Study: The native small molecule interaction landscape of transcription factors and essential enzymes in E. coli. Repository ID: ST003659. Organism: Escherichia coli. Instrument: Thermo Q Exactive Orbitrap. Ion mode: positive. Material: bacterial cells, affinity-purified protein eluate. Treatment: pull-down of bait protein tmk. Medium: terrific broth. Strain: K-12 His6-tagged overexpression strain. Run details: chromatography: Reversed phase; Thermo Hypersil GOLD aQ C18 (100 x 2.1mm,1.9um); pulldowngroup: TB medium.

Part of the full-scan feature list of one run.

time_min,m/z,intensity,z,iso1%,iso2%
0.11,265.367,7.6e4,-,-,-
0.13,241.231,5.3e4,-,-,-
0.22,144.138,4.2e4,-,-,-
0.24,877.816,2.9e4,-,-,-
0.24,196.069,2.5e4,-,-,-
0.26,130.987,3.1e4,-,-,-
0.26,332.146,2.7e4,-,-,-
0.26,185.037,2.2e4,-,-,-
0.28,242.218,3.2e4,-,-,-
0.28,154.003,2.1e4,-,-,-
0.33,248.128,2.8e4,-,-,-
0.35,352.032,3.5e4,-,-,-
0.35,222.042,3.3e4,-,-,-
0.35,105.131,3.2e4,-,-,-
0.39,190.050,3.0e4,-,-,-
0.39,404.979,2.5e4,-,-,-
0.43,246.076,5.3e4,-,-,-
0.43,201.232,2.4e4,-,-,-
0.46,184.919,3.3e4,-,-,-
0.48,319.167,3.4e4,-,-,-
0.52,235.331,6.3e4,-,-,-
0.52,116.107,4.9e4,-,-,-
0.52,367.148,4.6e4,-,-,-
0.54,704.800,2.7e4,-,-,-
0.56,359.144,4.2e4,-,-,-
0.56,240.221,3.0e4,-,-,-
0.58,262.076,4.4e4,-,-,-
0.63,403.980,4.9e4,-,-,-
0.63,224.257,3.1e4,-,-,-
0.67,238.244,5.4e4,-,-,-
0.67,337.162,4.7e4,-,-,-
0.67,375.138,4.4e4,-,-,-
0.67,403.176,4.1e4,-,-,-
0.69,258.223,4.6e4,-,-,-
0.71,309.168,5.0e4,-,-,-
0.71,222.962,3.5e4,-,-,-
0.71,1391.371,3.2e4,-,-,-
0.76,329.246,5.8e4,-,-,-
0.76,162.022,3.4e4,-,-,-
0.76,361.139,2.9e4,-,-,-
0.76,378.999,2.7e4,-,-,-
0.78,415.131,4.3e4,-,-,-
0.78,117.147,4.3e4,-,-,-
0.80,297.212,8.2e4,-,-,-
0.80,350.158,4.7e4,-,-,-
0.80,208.938,4.7e4,-,-,-
0.80,293.243,4.6e4,-,-,-
0.80,162.906,3.7e4,-,-,-
0.80,404.978,3.1e4,-,-,-
0.80,704.800,2.3e4,-,-,-
0.84,144.138,4.1e4,-,-,-
0.84,261.162,3.8e4,-,-,-
1.10,943.849,9.6e4,-,-,-
1.16,235.012,8.4e4,-,-,-
1.20,356.854,8.9e4,-,-,-
1.20,459.000,7.1e4,-,-,-
1.22,304.026,9.0e4,-,-,-
1.22,184.919,6.9e4,-,-,-
1.30,332.894,7.6e4,-,-,-
1.30,502.780,5.9e4,-,-,-
1.34,146.153,5.3e4,-,-,-
1.37,159.149,6.7e4,-,-,-
1.39,326.858,7.5e4,-,-,-
1.41,108.081,6.8e4,-,-,-
1.41,164.920,6.1e4,-,-,-
1.43,298.215,5.2e4,-,-,-
1.43,111.065,3.9e4,-,-,-
1.46,112.073,5.3e4,-,-,-
1.46,575.111,3.8e4,-,-,-
1.48,204.249,7.1e4,-,-,-
1.48,531.148,5.9e4,-,-,-
1.50,384.011,8.1e4,-,-,-
1.50,292.180,7.7e4,-,-,-
1.50,577.954,5.7e4,-,-,-
1.50,302.004,5.5e4,-,-,-
1.52,341.995,6.2e4,-,-,-
1.52,317.219,5.8e4,-,-,-
1.52,171.062,5.3e4,-,-,-
1.54,224.086,9.3e4,-,-,-
1.56,235.331,9.5e4,-,-,-
1.56,238.080,4.5e4,-,-,-
1.58,162.906,8.9e4,-,-,-
1.58,134.117,4.7e4,-,-,-
1.60,353.206,6.1e4,-,-,-
1.60,220.246,5.3e4,-,-,-
1.60,118.259,4.9e4,-,-,-
1.60,115.123,4.6e4,-,-,-
1.62,265.366,8.4e4,-,-,-
1.66,1391.281,9.4e4,-,-,-
1.66,162.148,3.8e4,-,-,-
1.68,1391.372,5.9e4,-,-,-
1.68,560.015,4.9e4,-,-,-
1.73,200.104,3.3e4,-,-,-
1.75,392.050,4.9e4,-,-,-
1.75,164.920,3.8e4,-,-,-
1.77,122.096,4.0e4,-,-,-
1.77,204.246,3.7e4,-,-,-
1.81,968.773,3.9e4,-,-,-
1.81,392.829,3.8e4,-,-,-
1.83,159.149,4.5e4,-,-,-
